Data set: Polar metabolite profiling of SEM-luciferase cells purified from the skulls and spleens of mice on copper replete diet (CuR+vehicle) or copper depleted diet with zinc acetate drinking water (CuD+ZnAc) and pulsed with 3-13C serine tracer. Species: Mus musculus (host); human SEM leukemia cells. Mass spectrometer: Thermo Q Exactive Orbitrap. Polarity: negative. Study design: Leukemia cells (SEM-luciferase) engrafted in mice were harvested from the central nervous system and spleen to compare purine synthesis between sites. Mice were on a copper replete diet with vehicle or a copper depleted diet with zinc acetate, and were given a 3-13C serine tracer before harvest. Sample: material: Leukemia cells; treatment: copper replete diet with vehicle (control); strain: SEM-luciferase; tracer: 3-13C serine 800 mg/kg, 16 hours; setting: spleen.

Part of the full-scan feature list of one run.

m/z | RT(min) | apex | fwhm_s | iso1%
171.030 | 6.30 | 2.6e7 | 14 | 9
180.067 | 6.30 | 1.6e7 | 14 | 10
190.094 | 6.30 | 9.6e6 | 14 | -
311.169 | 6.30 | 7.9e6 | 73 | 19
219.032 | 6.30 | 6.7e6 | 9 | 8
339.201 | 6.30 | 4.8e6 | 70 | -
409.044 | 6.30 | 3.9e6 | 23 | -
375.075 | 6.30 | 3.8e6 | 10 | 17
201.041 | 6.30 | 3.5e6 | 26 | -
325.185 | 6.32 | 9.5e6 | 72 | 21
111.009 | 6.32 | 8.0e6 | 37 | -
99.009 | 6.32 | 5.8e6 | 38 | 5
255.233 | 6.32 | 4.2e6 | 66 | -
135.030 | 6.34 | 5.4e6 | 24 | -
106.996 | 6.34 | 3.7e6 | 15 | -
323.063 | 6.42 | 1.2e7 | 21 | -
259.046 | 6.42 | 5.5e6 | 32 | 8
112.988 | 6.42 | 3.9e6 | 14 | -
147.030 | 6.44 | 1.8e7 | 38 | -
87.009 | 6.44 | 4.6e6 | 35 | -
94.981 | 6.55 | 9.2e6 | 22 | -
190.036 | 6.57 | 6.4e6 | 78 | 8
130.015 | 6.59 | 3.9e6 | 48 | 7
111.009 | 6.67 | 6.3e6 | 9 | -
228.994 | 6.67 | 3.7e6 | 29 | -
167.021 | 6.80 | 8.8e6 | 15 | 9
363.039 | 6.82 | 7.6e6 | 21 | 14
195.051 | 6.84 | 1.3e7 | 22 | 7
367.070 | 6.84 | 3.4e6 | 13 | 14
289.996 | 6.86 | 1.1e7 | 28 | 8
94.981 | 6.88 | 1.1e7 | 7 | -
355.053 | 6.88 | 4.9e6 | 27 | -
337.059 | 6.90 | 9.7e6 | 18 | 13
339.075 | 6.90 | 3.9e6 | 21 | -
316.992 | 6.92 | 1.2e7 | 18 | 15
165.041 | 6.94 | 5.1e7 | 23 | 6
173.009 | 6.94 | 4.2e7 | 25 | 7
103.004 | 6.94 | 3.6e7 | 22 | 4
245.044 | 6.94 | 1.9e7 | 22 | 7
154.999 | 6.94 | 6.3e6 | 33 | 10
163.025 | 6.95 | 1.3e8 | 23 | 6
320.999 | 6.95 | 7.8e6 | 18 | -
111.009 | 6.95 | 5.6e6 | 14 | -
327.058 | 6.95 | 3.8e6 | 23 | 13
135.030 | 7.01 | 2.8e8 | 24 | 0
279.053 | 7.01 | 6.2e7 | 21 | 8
307.048 | 7.01 | 6.2e7 | 20 | 11
335.044 | 7.01 | 4.4e7 | 18 | 11
278.057 | 7.01 | 1.6e7 | 21 | -
306.052 | 7.01 | 1.5e7 | 20 | -
136.033 | 7.01 | 1.3e7 | 14 | 2
334.047 | 7.01 | 1.1e7 | 18 | -
147.030 | 7.03 | 1.5e7 | 23 | -
94.981 | 7.03 | 1.3e7 | 10 | -
309.064 | 7.03 | 1.3e7 | 22 | 11
106.996 | 7.03 | 5.3e6 | 50 | -
365.994 | 7.03 | 3.8e6 | 25 | 14
111.009 | 7.07 | 5.7e6 | 6 | -
94.981 | 7.13 | 1.1e7 | 10 | -
87.009 | 7.22 | 5.8e6 | 32 | -
309.047 | 7.26 | 6.3e6 | 16 | 13
281.052 | 7.26 | 5.0e6 | 13 | 9
87.009 | 7.30 | 7.9e6 | 5 | -
337.042 | 7.34 | 5.1e6 | 32 | 17
226.013 | 7.34 | 4.3e6 | 38 | -
319.049 | 7.34 | 4.1e6 | 17 | 12
96.970 | 7.36 | 1.0e7 | 28 | -
289.038 | 7.36 | 3.8e6 | 12 | 9
115.004 | 7.38 | 4.2e7 | 8 | -
71.014 | 7.38 | 5.0e6 | 6 | -
219.051 | 7.40 | 3.5e6 | 28 | -
145.019 | 7.45 | 1.0e7 | 18 | -
144.968 | 7.45 | 3.8e6 | 13 | -
99.009 | 7.47 | 7.2e6 | 18 | -
214.997 | 7.47 | 6.0e6 | 21 | -
161.009 | 7.47 | 4.7e6 | 25 | -
144.007 | 7.47 | 4.4e6 | 24 | -
145.014 | 7.49 | 2.0e9 | 21 | 6
115.004 | 7.49 | 6.0e7 | 17 | -
255.048 | 7.49 | 3.5e7 | 13 | 13
180.991 | 7.49 | 3.0e7 | 17 | 5
291.036 | 7.49 | 2.3e7 | 15 | 12
87.009 | 7.49 | 1.4e7 | 16 | -
71.014 | 7.49 | 5.4e6 | 16 | -
92.928 | 7.49 | 4.8e6 | 25 | -
94.925 | 7.49 | 3.4e6 | 25 | -
145.010 | 7.61 | 1.0e7 | 6 | -
118.051 | 7.63 | 2.0e7 | 8 | -
391.034 | 7.63 | 6.6e6 | 19 | -
231.051 | 7.63 | 6.4e6 | 10 | -
175.017 | 7.63 | 5.5e6 | 18 | -
278.999 | 7.63 | 4.7e6 | 9 | -
182.010 | 7.63 | 4.0e6 | 112 | -
226.997 | 7.65 | 8.6e7 | 13 | 6
176.028 | 7.65 | 6.9e7 | 11 | -
142.999 | 7.65 | 4.2e7 | 23 | 6
129.020 | 7.65 | 2.8e7 | 24 | -
208.986 | 7.65 | 2.1e7 | 30 | 6
135.030 | 7.65 | 1.8e7 | 25 | -
154.062 | 7.65 | 6.1e6 | 15 | -
323.063 | 7.65 | 5.8e6 | 27 | 15
163.074 | 7.65 | 4.2e6 | 13 | -
147.030 | 7.66 | 1.4e7 | 6 | -
292.073 | 7.68 | 4.1e7 | 14 | 11
242.080 | 7.68 | 3.6e7 | 15 | 9
195.051 | 7.68 | 1.3e7 | 13 | 8
365.054 | 7.68 | 5.6e6 | 18 | 15
96.970 | 7.70 | 1.4e7 | 10 | -
311.063 | 7.70 | 3.9e6 | 8 | 12
165.041 | 7.72 | 1.9e8 | 13 | 5
339.075 | 7.74 | 2.9e7 | 10 | 11
338.079 | 7.74 | 7.4e6 | 10 | -
422.145 | 7.74 | 5.9e6 | 8 | 13
98.967 | 7.74 | 5.3e6 | 31 | -
432.129 | 7.78 | 5.9e6 | 15 | -
331.073 | 7.80 | 6.9e7 | 28 | 14
171.007 | 7.80 | 1.4e7 | 13 | 5
318.097 | 7.80 | 1.1e7 | 13 | 11
272.089 | 7.80 | 6.4e6 | 25 | 14
256.096 | 7.80 | 4.4e6 | 14 | 11
349.059 | 7.82 | 7.7e6 | 21 | 14
334.077 | 7.82 | 5.2e6 | 29 | 12
197.022 | 7.82 | 3.5e6 | 11 | -
265.057 | 7.86 | 5.4e6 | 15 | 11
168.013 | 7.87 | 3.6e7 | 10 | 11
88.041 | 7.87 | 1.6e7 | 14 | -
249.026 | 7.87 | 3.5e6 | 54 | 11
255.993 | 7.89 | 1.0e7 | 11 | 9
563.951 | 7.89 | 4.3e6 | 18 | -
212.003 | 7.89 | 3.5e6 | 11 | -
339.058 | 7.91 | 3.5e6 | 25 | -
94.981 | 7.95 | 1.2e7 | 22 | -
245.031 | 7.95 | 8.4e6 | 16 | 10
346.057 | 7.97 | 2.2e7 | 10 | 16
257.982 | 7.99 | 1.3e7 | 29 | -
367.053 | 8.03 | 3.3e7 | 21 | -
145.062 | 8.03 | 1.4e7 | 11 | -
375.038 | 8.03 | 1.3e7 | 8 | 12
255.233 | 8.03 | 3.5e6 | 25 | -
191.020 | 8.05 | 4.5e7 | 38 | -
522.089 | 8.05 | 7.2e6 | 11 | 21
119.035 | 8.05 | 3.9e6 | 11 | -
129.020 | 8.07 | 2.4e7 | 37 | -
471.071 | 8.07 | 3.5e6 | 8 | -
87.009 | 8.08 | 2.6e7 | 6 | -
322.022 | 8.08 | 1.2e7 | 17 | -
175.044 | 8.08 | 4.0e6 | 6 | -
124.008 | 8.10 | 2.0e8 | 15 | 3
175.008 | 8.10 | 6.3e6 | 7 | -
456.087 | 8.10 | 6.2e6 | 13 | 21
368.056 | 8.10 | 5.0e6 | 16 | -
300.040 | 8.12 | 9.2e7 | 14 | 11
271.004 | 8.12 | 8.2e6 | 14 | -
176.028 | 8.14 | 6.2e8 | 8 | -
175.086 | 8.14 | 1.8e7 | 6 | -
249.022 | 8.14 | 9.3e6 | 11 | -
71.014 | 8.14 | 7.6e6 | 11 | -
391.034 | 8.16 | 9.1e6 | 16 | -
838.139 | 8.16 | 3.6e6 | 11 | -
175.033 | 8.18 | 6.3e7 | 33 | -
175.015 | 8.18 | 2.5e7 | 16 | -
113.025 | 8.18 | 1.6e7 | 34 | -
570.999 | 8.18 | 3.7e6 | 18 | -
175.022 | 8.20 | 1.5e8 | 10 | -
175.017 | 8.20 | 6.6e7 | 13 | 7
131.035 | 8.20 | 3.6e6 | 19 | -
176.028 | 8.22 | 6.9e8 | 5 | -
174.963 | 8.24 | 1.9e7 | 18 | -
175.025 | 8.28 | 1.0e10 | 32 | 7
115.004 | 8.28 | 2.4e8 | 33 | -
87.009 | 8.28 | 4.1e7 | 17 | -
71.014 | 8.28 | 9.1e6 | 14 | -
85.030 | 8.28 | 5.4e6 | 22 | -
351.058 | 8.33 | 3.0e8 | 31 | -
175.018 | 8.33 | 7.4e7 | 26 | 7
116.007 | 8.33 | 1.0e7 | 32 | -
353.062 | 8.33 | 9.9e6 | 30 | -
360.047 | 8.35 | 5.9e6 | 46 | -
175.034 | 8.39 | 7.1e7 | 11 | -
174.018 | 8.39 | 3.4e7 | 37 | -
175.036 | 8.39 | 2.5e7 | 10 | -
175.089 | 8.43 | 1.8e7 | 7 | -
454.158 | 8.43 | 6.3e6 | 21 | -
175.050 | 8.43 | 5.8e6 | 25 | -
174.990 | 8.43 | 4.3e6 | 14 | -
352.061 | 8.45 | 4.5e7 | 31 | -
211.002 | 8.45 | 7.9e6 | 33 | -
175.042 | 8.45 | 7.5e6 | 24 | -
175.000 | 8.47 | 5.9e6 | 30 | -
175.004 | 8.47 | 5.8e6 | 36 | -
175.054 | 8.47 | 3.6e6 | 14 | -
359.044 | 8.49 | 3.8e7 | 48 | -
174.963 | 8.49 | 1.7e7 | 13 | -
253.002 | 8.49 | 3.6e6 | 30 | -
99.009 | 8.50 | 8.1e6 | 48 | -
112.988 | 8.52 | 9.5e6 | 52 | -
71.014 | 8.52 | 5.2e6 | 11 | -
153.997 | 8.54 | 3.8e7 | 18 | -
358.047 | 8.54 | 1.1e7 | 53 | -
373.040 | 8.56 | 4.3e7 | 40 | 15
128.035 | 8.60 | 3.5e7 | 6 | -
127.004 | 8.60 | 2.3e7 | 29 | -
154.999 | 8.60 | 1.7e7 | 36 | -
277.057 | 8.60 | 1.0e7 | 30 | -
174.965 | 8.60 | 5.5e6 | 5 | -
406.010 | 8.62 | 1.1e7 | 10 | 18
85.030 | 8.62 | 5.1e6 | 21 | -
102.056 | 8.64 | 2.2e7 | 13 | 5
157.015 | 8.64 | 5.4e6 | 44 | -
229.977 | 8.64 | 5.3e6 | 10 | -
164.012 | 8.64 | 3.8e6 | 10 | -
146.046 | 8.66 | 3.2e8 | 13 | 6
313.053 | 8.66 | 2.6e7 | 13 | 21
156.023 | 8.68 | 1.4e7 | 13 | 12
534.124 | 8.68 | 1.2e7 | 17 | 20
396.999 | 8.68 | 9.8e6 | 13 | 23
573.033 | 8.68 | 9.3e6 | 13 | 25
182.010 | 8.68 | 7.2e6 | 14 | -
344.061 | 8.68 | 4.6e6 | 13 | -
128.035 | 8.70 | 4.9e7 | 10 | 6
367.053 | 8.70 | 3.6e7 | 48 | -
138.020 | 8.70 | 2.4e7 | 13 | 7
309.019 | 8.70 | 1.1e7 | 11 | 14
101.025 | 8.70 | 7.7e6 | 30 | -
169.992 | 8.71 | 4.4e6 | 99 | -
132.030 | 8.75 | 1.5e7 | 5 | -
390.082 | 8.75 | 1.2e7 | 15 | 23
214.049 | 8.77 | 2.4e7 | 14 | 9
182.059 | 8.79 | 4.1e6 | 29 | -
96.970 | 8.81 | 5.0e6 | 50 | -
128.035 | 8.87 | 2.2e7 | 14 | -
368.056 | 8.87 | 5.2e6 | 46 | -
160.062 | 8.87 | 3.7e6 | 13 | -
330.045 | 8.87 | 3.5e6 | 10 | -
132.030 | 8.89 | 6.3e7 | 13 | 4
106.996 | 8.91 | 1.3e7 | 6 | -
131.083 | 8.92 | 6.7e6 | 16 | 8
343.996 | 8.92 | 4.8e6 | 13 | 15
87.009 | 8.94 | 1.1e7 | 8 | -
174.089 | 8.94 | 4.9e6 | 16 | -
153.997 | 8.96 | 1.5e8 | 17 | -
129.020 | 8.96 | 3.0e7 | 26 | -
94.981 | 8.96 | 1.2e7 | 26 | -
251.024 | 8.96 | 5.6e6 | 14 | 25
503.056 | 8.98 | 1.3e8 | 15 | 20
304.062 | 8.98 | 1.0e8 | 14 | 13
435.079 | 8.98 | 1.2e7 | 16 | 17
506.059 | 8.98 | 1.2e7 | 15 | 20
307.065 | 8.98 | 7.9e6 | 14 | 8
155.993 | 8.98 | 6.2e6 | 28 | -
375.039 | 9.00 | 1.5e7 | 31 | 15
75.009 | 9.02 | 1.0e7 | 7 | -
393.049 | 9.02 | 4.1e6 | 37 | -
347.039 | 9.04 | 1.1e7 | 11 | 10
426.956 | 9.06 | 1.2e7 | 24 | 17
111.009 | 9.06 | 8.7e6 | 54 | -
99.009 | 9.06 | 5.8e6 | 5 | -
171.007 | 9.08 | 5.4e7 | 10 | 4
176.993 | 9.08 | 3.5e6 | 11 | 15
132.030 | 9.10 | 1.3e7 | 10 | -
89.025 | 9.10 | 3.6e6 | 10 | -
352.998 | 9.12 | 1.2e7 | 15 | 12
363.034 | 9.12 | 5.5e6 | 18 | -
175.995 | 9.12 | 4.4e6 | 13 | 13
356.993 | 9.12 | 4.2e6 | 13 | 14
106.996 | 9.14 | 1.1e7 | 8 | -
94.981 | 9.15 | 1.4e7 | 29 | -
218.031 | 9.19 | 3.7e6 | 52 | -
385.063 | 9.21 | 9.7e6 | 59 | 17
174.041 | 9.21 | 6.4e6 | 20 | -
429.059 | 9.21 | 4.4e6 | 14 | 15
87.009 | 9.23 | 3.5e7 | 8 | -
106.996 | 9.25 | 1.3e7 | 23 | -
117.019 | 9.27 | 7.7e6 | 8 | -
323.029 | 9.29 | 7.3e6 | 14 | 14
277.944 | 9.31 | 1.8e7 | 16 | 8
148.033 | 9.31 | 9.9e6 | 11 | -
339.058 | 9.31 | 9.5e6 | 15 | -
426.023 | 9.38 | 3.1e7 | 15 | 15
99.009 | 9.38 | 1.6e7 | 20 | -
85.030 | 9.38 | 1.1e7 | 5 | -
346.057 | 9.38 | 5.7e6 | 18 | 13
89.025 | 9.38 | 4.1e6 | 33 | -
191.020 | 9.40 | 2.1e8 | 26 | 7
147.030 | 9.40 | 1.9e8 | 26 | 6
129.020 | 9.40 | 1.8e8 | 26 | 6
87.009 | 9.40 | 5.6e7 | 15 | 3
606.076 | 9.40 | 3.7e7 | 16 | 21
111.009 | 9.40 | 2.9e7 | 18 | 7
383.048 | 9.40 | 2.7e7 | 22 | -
401.058 | 9.40 | 2.4e7 | 20 | 16
165.041 | 9.40 | 1.8e7 | 26 | -
302.534 | 9.40 | 1.5e7 | 15 | 22
390.037 | 9.40 | 1.4e7 | 23 | -
117.019 | 9.40 | 1.4e7 | 15 | 5
419.069 | 9.40 | 1.0e7 | 17 | 14
106.996 | 9.40 | 1.0e7 | 13 | -
426.058 | 9.40 | 5.2e6 | 22 | -
83.014 | 9.40 | 4.9e6 | 21 | -
423.040 | 9.40 | 3.8e6 | 17 | -
391.034 | 9.42 | 5.5e7 | 23 | 13
209.031 | 9.42 | 4.4e7 | 24 | 6
409.044 | 9.44 | 5.9e7 | 21 | 14
408.048 | 9.44 | 1.5e7 | 21 | -
427.055 | 9.46 | 2.3e7 | 21 | -
384.051 | 9.46 | 4.0e6 | 21 | -
94.981 | 9.48 | 1.2e7 | 5 | -
101.025 | 9.50 | 1.6e7 | 10 | -
87.009 | 9.52 | 4.5e7 | 7 | -
106.996 | 9.52 | 1.1e7 | 5 | -
341.073 | 9.52 | 6.8e6 | 32 | 14
78.959 | 9.54 | 4.1e6 | 5 | -
99.009 | 9.58 | 1.1e7 | 9 | -
106.996 | 9.58 | 9.2e6 | 6 | -
128.036 | 9.60 | 1.1e7 | 8 | 6
94.981 | 9.60 | 1.1e7 | 9 | -
539.068 | 9.60 | 3.7e6 | 14 | 26
347.041 | 9.61 | 3.5e7 | 15 | 16
105.019 | 9.61 | 8.8e6 | 7 | 6
78.959 | 9.61 | 8.5e6 | 7 | -
488.060 | 9.61 | 3.8e6 | 13 | 21
140.012 | 9.67 | 1.1e8 | 18 | 3
75.009 | 9.67 | 1.3e7 | 8 | 3
163.025 | 9.69 | 2.5e7 | 15 | 5
207.015 | 9.69 | 2.2e7 | 15 | 8
281.031 | 9.69 | 1.4e7 | 14 | -
105.019 | 9.71 | 1.3e7 | 13 | -
128.036 | 9.71 | 1.1e7 | 7 | -
127.004 | 9.71 | 8.0e6 | 51 | -
78.959 | 9.71 | 7.9e6 | 27 | -
245.972 | 9.71 | 4.6e6 | 18 | 12
106.996 | 9.79 | 1.3e7 | 15 | -
94.981 | 9.79 | 1.2e7 | 22 | -
128.036 | 9.81 | 1.1e7 | 7 | -
325.185 | 9.83 | 8.6e6 | 109 | 20
339.201 | 9.83 | 5.5e6 | 5 | -
255.233 | 9.83 | 4.6e6 | 102 | 16
407.029 | 9.84 | 1.3e7 | 25 | 15
237.989 | 9.84 | 6.9e6 | 14 | 5
423.023 | 9.84 | 3.6e6 | 22 | 15
425.039 | 9.88 | 5.0e6 | 28 | 16
96.970 | 9.92 | 4.4e7 | 14 | -
135.030 | 9.92 | 1.1e7 | 79 | -
128.036 | 9.92 | 1.0e7 | 9 | -
194.947 | 9.92 | 4.9e6 | 15 | -
176.936 | 9.92 | 4.8e6 | 16 | -
105.019 | 10.02 | 6.8e6 | 25 | -
179.056 | 10.04 | 1.2e7 | 17 | 7
133.014 | 10.08 | 1.5e8 | 14 | 5
115.004 | 10.08 | 1.6e7 | 15 | 4
275.022 | 10.08 | 6.5e6 | 9 | 9
365.037 | 10.08 | 6.2e6 | 29 | -
333.028 | 10.08 | 5.9e6 | 13 | -
349.023 | 10.08 | 4.7e6 | 22 | 14
173.009 | 10.09 | 2.0e7 | 28 | 6
128.036 | 10.09 | 1.0e7 | 6 | -
445.054 | 10.17 | 1.3e7 | 13 | 15
99.009 | 10.17 | 3.5e6 | 13 | -
153.997 | 10.29 | 6.6e7 | 62 | -
128.036 | 10.29 | 9.5e6 | 19 | -
407.028 | 10.31 | 6.0e6 | 35 | 14
135.030 | 10.38 | 2.2e8 | 20 | 5
423.024 | 10.38 | 1.4e8 | 16 | 14
207.015 | 10.38 | 4.6e7 | 17 | 7
422.027 | 10.38 | 3.3e7 | 16 | -
96.970 | 10.42 | 1.0e7 | 6 | -
565.050 | 10.46 | 1.9e7 | 15 | 19
282.021 | 10.48 | 4.1e6 | 14 | 21
153.997 | 10.52 | 6.3e7 | 7 | -
134.047 | 10.58 | 4.9e6 | 23 | -
261.949 | 10.58 | 3.6e6 | 17 | 9
527.959 | 10.60 | 4.3e7 | 15 | 28
263.476 | 10.60 | 3.9e7 | 15 | 26
505.989 | 10.60 | 3.3e7 | 13 | 16
426.023 | 10.62 | 1.0e7 | 15 | 15
402.996 | 10.62 | 8.3e6 | 15 | 12
96.970 | 10.64 | 8.5e6 | 10 | -
363.039 | 10.64 | 8.3e6 | 19 | 14
132.030 | 10.64 | 3.5e6 | 6 | -
264.474 | 10.65 | 4.9e6 | 15 | 21
284.979 | 10.65 | 3.5e6 | 13 | -
175.036 | 10.71 | 3.9e6 | 12 | 8
94.981 | 10.75 | 1.2e7 | 113 | -
111.009 | 10.75 | 4.1e6 | 13 | -
128.035 | 10.85 | 8.1e6 | 10 | -
153.997 | 10.87 | 7.8e7 | 28 | -
118.999 | 10.92 | 1.4e7 | 14 | 3
96.970 | 11.04 | 5.6e6 | 6 | -
96.970 | 11.16 | 5.1e6 | 14 | -
153.997 | 11.20 | 8.7e7 | 27 | -
198.004 | 11.20 | 1.4e7 | 59 | -
128.035 | 11.20 | 7.9e6 | 5 | -
267.036 | 11.22 | 5.2e6 | 15 | 10
165.041 | 11.27 | 2.5e7 | 15 | 5
209.031 | 11.27 | 1.3e7 | 15 | 8
128.036 | 11.27 | 7.0e6 | 13 | -
313.005 | 11.27 | 4.3e6 | 19 | 8
88.988 | 11.31 | 9.1e7 | 3 | 3
307.012 | 11.33 | 6.2e6 | 13 | 10
88.988 | 11.35 | 1.1e8 | 12 | 2
